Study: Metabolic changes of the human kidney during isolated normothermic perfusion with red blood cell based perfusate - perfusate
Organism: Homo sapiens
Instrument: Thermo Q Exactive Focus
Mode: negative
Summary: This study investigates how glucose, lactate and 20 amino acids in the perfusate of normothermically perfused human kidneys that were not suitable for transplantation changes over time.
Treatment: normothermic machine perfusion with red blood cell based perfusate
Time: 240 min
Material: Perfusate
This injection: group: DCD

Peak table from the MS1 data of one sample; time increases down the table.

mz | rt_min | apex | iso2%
182.989 | 10.45 | 3.0e4 | -
200.054 | 10.46 | 1.2e5 | -
249.986 | 10.46 | 3.2e4 | -
174.012 | 10.47 | 2.0e5 | -
119.054 | 10.47 | 1.9e5 | -
191.056 | 10.47 | 7.1e4 | -
160.081 | 10.47 | 4.7e4 | -
259.091 | 10.48 | 1.7e5 | 7
405.137 | 10.49 | 7.3e4 | -
217.108 | 10.49 | 4.0e4 | -
404.105 | 10.49 | 3.8e4 | -
193.035 | 10.49 | 2.5e5 | -
304.052 | 10.49 | 1.8e5 | -
202.033 | 10.49 | 4.6e4 | -
119.070 | 10.49 | 4.5e4 | -
214.039 | 10.50 | 8.6e4 | -
244.055 | 10.50 | 4.1e4 | -
72.009 | 10.50 | 3.9e4 | -
308.098 | 10.50 | 3.4e4 | -
173.056 | 10.50 | 3.3e4 | -
217.976 | 10.51 | 5.9e4 | -
286.042 | 10.51 | 4.2e4 | -
135.030 | 10.51 | 1.8e5 | -
173.093 | 10.51 | 5.0e4 | -
292.016 | 10.54 | 9.1e4 | -
271.102 | 10.55 | 7.3e4 | -
135.030 | 10.56 | 1.5e5 | -
215.040 | 10.58 | 7.6e4 | -
212.066 | 10.58 | 5.5e4 | -
283.113 | 10.58 | 3.5e4 | -
417.148 | 10.58 | 8.5e4 | -
119.071 | 10.59 | 3.7e4 | -
119.001 | 10.59 | 3.6e4 | -
105.019 | 10.59 | 1.5e5 | -
143.035 | 10.59 | 7.6e4 | -
125.900 | 10.59 | 2.9e4 | -
152.044 | 10.60 | 6.1e4 | -
201.040 | 10.60 | 3.0e4 | -
237.949 | 10.63 | 3.7e4 | -
153.032 | 10.65 | 3.2e4 | -
235.953 | 10.66 | 1.3e5 | -
556.155 | 10.67 | 2.7e4 | -
152.986 | 10.68 | 4.6e4 | -
208.934 | 10.68 | 4.5e4 | -
96.986 | 10.68 | 4.7e4 | -
615.174 | 10.68 | 4.1e4 | -
144.030 | 10.71 | 4.0e4 | -
98.972 | 10.71 | 7.5e4 | -
119.070 | 10.71 | 4.2e4 | -
132.030 | 10.71 | 3.7e4 | -
142.979 | 10.72 | 6.3e4 | -
122.033 | 10.73 | 4.7e4 | -
215.092 | 10.73 | 3.1e4 | -
201.077 | 10.74 | 3.6e4 | -
436.059 | 10.74 | 2.7e4 | -
230.039 | 10.75 | 2.1e5 | -
189.013 | 10.75 | 5.2e4 | -
157.014 | 10.75 | 3.1e4 | -
125.035 | 10.75 | 3.1e4 | -
319.027 | 10.75 | 8.0e4 | -
331.063 | 10.76 | 1.0e5 | -
313.113 | 10.76 | 9.6e4 | -
290.037 | 10.76 | 7.2e4 | -
216.024 | 10.76 | 6.4e4 | -
250.104 | 10.76 | 5.6e4 | -
299.097 | 10.76 | 5.4e4 | -
278.000 | 10.76 | 5.2e4 | -
317.047 | 10.76 | 3.7e4 | -
231.087 | 10.76 | 3.7e4 | -
313.053 | 10.76 | 3.0e4 | -
241.050 | 10.76 | 2.8e4 | -
217.072 | 10.76 | 2.8e4 | -
203.056 | 10.76 | 1.1e5 | -
147.066 | 10.76 | 1.1e5 | -
272.086 | 10.76 | 9.2e4 | -
189.077 | 10.76 | 7.5e4 | -
182.068 | 10.76 | 4.0e4 | -
146.059 | 10.77 | 6.8e4 | -
96.986 | 10.77 | 3.3e4 | -
196.903 | 10.77 | 2.8e4 | -
167.044 | 10.78 | 1.0e5 | -
173.045 | 10.78 | 7.6e4 | -
119.069 | 10.78 | 4.7e4 | -
231.060 | 10.78 | 3.6e4 | -
263.114 | 10.78 | 3.5e4 | -
200.023 | 10.78 | 3.4e4 | -
219.087 | 10.78 | 3.2e4 | -
227.065 | 10.78 | 1.0e5 | -
291.131 | 10.78 | 7.8e4 | -
203.092 | 10.78 | 3.6e4 | -
208.057 | 10.79 | 1.5e5 | -
74.025 | 10.79 | 1.5e5 | -
277.116 | 10.79 | 2.9e4 | -
125.900 | 10.79 | 2.8e4 | -
159.030 | 10.80 | 6.9e4 | -
159.970 | 10.80 | 3.7e4 | -
113.036 | 10.80 | 8.6e4 | -
187.025 | 10.80 | 4.7e4 | -
122.033 | 10.80 | 4.4e4 | -
96.986 | 10.80 | 4.1e4 | -
218.067 | 10.81 | 7.2e4 | -
292.115 | 10.81 | 6.7e4 | -
114.020 | 10.81 | 5.5e4 | -
119.000 | 10.81 | 4.7e4 | -
146.017 | 10.81 | 4.4e4 | -
209.041 | 10.81 | 3.2e4 | -
285.086 | 10.81 | 2.8e4 | -
138.971 | 10.81 | 1.4e5 | -
241.059 | 10.81 | 7.6e4 | -
186.038 | 10.81 | 6.8e4 | -
161.913 | 10.81 | 3.5e4 | -
202.012 | 10.82 | 7.6e4 | -
203.960 | 10.82 | 4.8e4 | -
235.896 | 10.82 | 2.7e4 | -
160.025 | 10.83 | 1.5e5 | -
238.942 | 10.83 | 1.1e5 | -
140.986 | 10.83 | 5.7e4 | -
157.986 | 10.83 | 4.9e4 | -
196.902 | 10.83 | 4.7e4 | -
418.132 | 10.83 | 4.6e4 | -
143.915 | 10.83 | 4.5e4 | -
182.986 | 10.83 | 4.2e4 | -
289.104 | 10.83 | 3.9e4 | -
190.035 | 10.83 | 3.9e4 | -
222.947 | 10.83 | 3.1e4 | -
195.992 | 10.83 | 2.9e4 | -
245.078 | 10.83 | 2.8e4 | -
216.994 | 10.83 | 2.8e4 | -
318.970 | 10.83 | 2.8e4 | -
174.041 | 10.83 | 1.5e5 | -
244.987 | 10.83 | 9.4e4 | -
172.968 | 10.83 | 8.9e4 | -
105.038 | 10.83 | 8.8e4 | -
200.997 | 10.83 | 7.4e4 | -
161.009 | 10.83 | 5.0e4 | -
245.971 | 10.83 | 3.5e4 | -
195.915 | 10.83 | 3.5e4 | -
151.040 | 10.83 | 2.8e4 | -
195.906 | 10.84 | 1.8e5 | -
432.148 | 10.84 | 1.5e5 | -
202.945 | 10.84 | 3.6e4 | -
272.883 | 10.84 | 2.8e4 | -
189.040 | 10.84 | 7.1e4 | -
192.911 | 10.84 | 6.5e4 | -
232.046 | 10.84 | 5.2e4 | -
257.016 | 10.84 | 4.6e4 | -
276.988 | 10.84 | 4.3e4 | -
275.088 | 10.84 | 2.8e4 | -
186.986 | 10.85 | 9.5e4 | -
272.063 | 10.85 | 6.2e4 | -
173.072 | 10.85 | 5.0e4 | -
265.148 | 10.85 | 3.9e4 | -
172.948 | 10.85 | 2.8e4 | -
391.121 | 10.86 | 1.2e5 | -
343.995 | 10.86 | 3.7e4 | -
364.065 | 10.86 | 3.0e4 | -
165.983 | 10.86 | 2.9e4 | -
223.046 | 10.86 | 5.2e4 | -
272.893 | 10.86 | 4.7e4 | -
158.009 | 10.86 | 4.6e4 | -
657.067 | 10.86 | 3.5e4 | -
250.878 | 10.86 | 2.7e4 | -
220.119 | 10.90 | 5.7e4 | -
125.900 | 10.90 | 3.1e4 | -
119.001 | 10.91 | 4.9e4 | -
140.986 | 10.91 | 4.2e4 | -
140.986 | 10.94 | 4.6e4 | -
493.072 | 10.94 | 3.6e4 | -
465.971 | 10.95 | 3.1e4 | -
369.982 | 10.95 | 2.2e5 | -
173.082 | 10.95 | 1.9e5 | -
635.086 | 10.95 | 1.9e5 | -
697.008 | 10.95 | 1.7e5 | -
123.027 | 10.95 | 6.2e4 | -
452.045 | 10.95 | 2.9e4 | -
317.040 | 10.96 | 8.2e4 | -
258.005 | 10.96 | 2.8e4 | -
187.061 | 10.96 | 4.0e4 | -
696.010 | 10.98 | 1.6e5 | -
699.006 | 10.98 | 4.1e4 | -
368.985 | 10.98 | 1.9e5 | -
636.085 | 10.98 | 1.1e5 | -
125.900 | 10.98 | 3.8e4 | -
302.005 | 10.98 | 3.3e4 | -
344.005 | 10.99 | 1.0e5 | -
695.011 | 10.99 | 7.9e4 | -
140.986 | 10.99 | 4.9e4 | -
175.994 | 10.99 | 3.4e4 | -
174.994 | 11.00 | 1.3e5 | -
174.497 | 11.00 | 1.0e5 | -
698.007 | 11.00 | 8.5e4 | -
316.541 | 11.00 | 6.8e4 | -
185.989 | 11.00 | 5.3e4 | -
96.986 | 11.00 | 3.8e4 | -
168.027 | 11.00 | 3.7e4 | -
175.937 | 11.00 | 3.0e4 | -
176.933 | 11.00 | 2.8e4 | -
155.078 | 11.01 | 1.6e5 | -
634.088 | 11.01 | 1.6e5 | -
188.056 | 11.01 | 1.3e5 | -
